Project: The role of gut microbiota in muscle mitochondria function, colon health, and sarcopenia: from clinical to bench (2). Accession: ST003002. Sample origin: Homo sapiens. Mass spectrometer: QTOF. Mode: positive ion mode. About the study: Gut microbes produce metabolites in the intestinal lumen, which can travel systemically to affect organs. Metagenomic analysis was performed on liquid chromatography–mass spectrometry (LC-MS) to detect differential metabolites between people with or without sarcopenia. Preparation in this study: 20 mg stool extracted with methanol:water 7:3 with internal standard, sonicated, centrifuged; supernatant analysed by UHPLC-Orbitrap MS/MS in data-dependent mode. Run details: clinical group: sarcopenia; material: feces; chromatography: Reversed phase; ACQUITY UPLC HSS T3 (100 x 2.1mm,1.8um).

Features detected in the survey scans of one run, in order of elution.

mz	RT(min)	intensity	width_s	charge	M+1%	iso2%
263.2	4.30	9.7e2	3	-	-	-
685.3	4.30	6.4e2	5	1	47	-
285.2	4.30	5.5e2	2	-	-	-
677.4	4.31	2.1e3	4	1	26	-
677.9	4.31	1.1e3	4	-	-	-
682.9	4.32	1.1e3	4	1	40	-
683.4	4.32	7.5e2	5	-	-	-
489.3	4.32	6.6e2	2	-	-	-
491.8	4.32	6.1e2	2	-	-	-
685.9	4.32	4.1e2	3	-	-	-
87.0	4.32	2.6e2	3	-	-	-
277.1	4.33	1.1e3	3	-	-	-
592.4	4.33	9.1e2	3	-	-	-
317.1	4.33	8.1e2	2	-	-	-
322.1	4.33	7.3e2	4	-	-	-
594.8	4.33	6.0e2	2	-	-	-
595.4	4.33	5.2e2	2	-	-	-
531.3	4.34	7.8e2	2	-	-	-
205.0	4.34	7.5e2	2	-	-	-
533.8	4.34	4.9e2	2	-	-	-
245.1	4.34	3.6e2	4	-	-	-
741.4	4.34	1.4e3	4	-	-	-
704.9	4.34	1.1e3	3	1	43	-
699.9	4.34	1.1e3	4	-	-	-
707.4	4.34	7.4e2	3	-	-	-
707.9	4.34	4.4e2	2	-	-	-
264.1	4.34	3.4e2	10	-	-	-
83.1	4.35	4.7e2	22	-	-	-
57.1	4.36	3.8e2	4	-	-	-
705.4	4.37	1.1e3	5	1	36	-
721.4	4.37	1.0e3	6	-	-	-
226.1	4.37	7.2e2	2	-	-	-
184.1	4.37	5.8e2	3	-	-	-
170.1	4.37	5.3e2	4	-	-	-
309.2	4.37	5.0e2	2	-	-	-
55.1	4.37	4.9e2	8	-	-	-
212.1	4.37	3.5e2	2	-	-	-
201.1	4.37	3.3e2	3	-	-	-
727.4	4.38	2.1e3	4	1	42	27
194.1	4.38	1.5e3	4	-	-	-
243.2	4.38	1.1e3	3	-	-	-
669.3	4.38	5.6e2	2	-	-	-
101.1	4.38	4.7e2	7	-	-	-
337.2	4.39	2.0e3	3	1	17	-
359.2	4.39	1.7e3	3	-	-	-
721.9	4.39	9.2e2	5	-	-	-
711.4	4.39	9.1e2	2	-	-	-
691.4	4.39	8.9e2	3	1	45	-
391.2	4.39	7.5e2	4	-	-	-
265.2	4.39	5.5e2	2	-	-	-
537.3	4.39	3.8e2	3	-	-	-
726.9	4.39	1.0e3	4	1	34	-
468.2	4.39	3.4e2	8	-	-	-
721.4	4.40	1.6e3	2	1	40	-
735.4	4.40	5.3e2	2	-	-	-
309.2	4.40	4.0e2	6	-	-	-
757.4	4.41	7.6e2	2	-	-	-
421.2	4.41	4.1e2	2	-	-	-
787.4	4.42	1.5e3	2	-	-	-
743.9	4.42	8.4e2	4	-	-	-
748.9	4.42	8.0e2	4	-	-	-
240.1	4.42	7.5e2	3	-	-	-
749.4	4.42	6.9e2	4	-	-	-
227.1	4.42	5.6e2	3	-	-	-
229.2	4.42	5.3e2	2	-	-	-
636.4	4.42	5.0e2	2	-	-	-
278.2	4.43	1.2e3	4	-	-	-
507.3	4.43	7.4e2	3	-	-	-
502.3	4.43	4.4e2	3	-	-	-
638.9	4.43	4.3e2	2	-	-	-
500.3	4.44	2.6e2	2	-	-	-
94.0	4.44	4.0e2	19	-	-	-
715.3	4.45	2.0e3	3	-	-	-
641.4	4.45	1.1e3	2	1	47	-
307.2	4.45	5.5e2	2	-	-	-
126.1	4.45	3.7e2	2	-	-	-
210.1	4.46	1.9e3	7	-	-	-
335.2	4.46	1.7e3	4	1	28	-
189.1	4.46	6.8e2	2	-	-	-
771.4	4.46	5.6e2	4	-	-	-
226.1	4.46	4.2e2	4	-	-	-
158.1	4.46	3.9e2	2	-	-	-
232.1	4.46	3.4e2	3	-	-	-
773.9	4.46	3.3e2	3	-	-	-
765.4	4.47	1.2e3	6	1	28	-
196.1	4.47	8.5e2	4	-	-	-
770.9	4.47	7.8e2	4	-	-	-
765.9	4.47	7.6e2	4	-	-	-
575.3	4.47	6.9e2	5	-	-	-
773.4	4.47	4.7e2	2	-	-	-
103.0	4.47	2.9e2	5	-	-	-
195.1	4.48	4.1e2	13	-	-	-
163.1	4.49	1.9e3	6	-	-	-
485.3	4.49	1.2e3	3	-	-	-
486.3	4.49	6.6e2	3	-	-	-
539.3	4.49	5.9e2	2	-	-	-
448.3	4.49	4.9e2	2	-	-	-
529.3	4.49	4.3e2	2	-	-	-
370.1	4.49	4.2e2	2	-	-	-
418.2	4.49	2.7e2	4	-	-	-
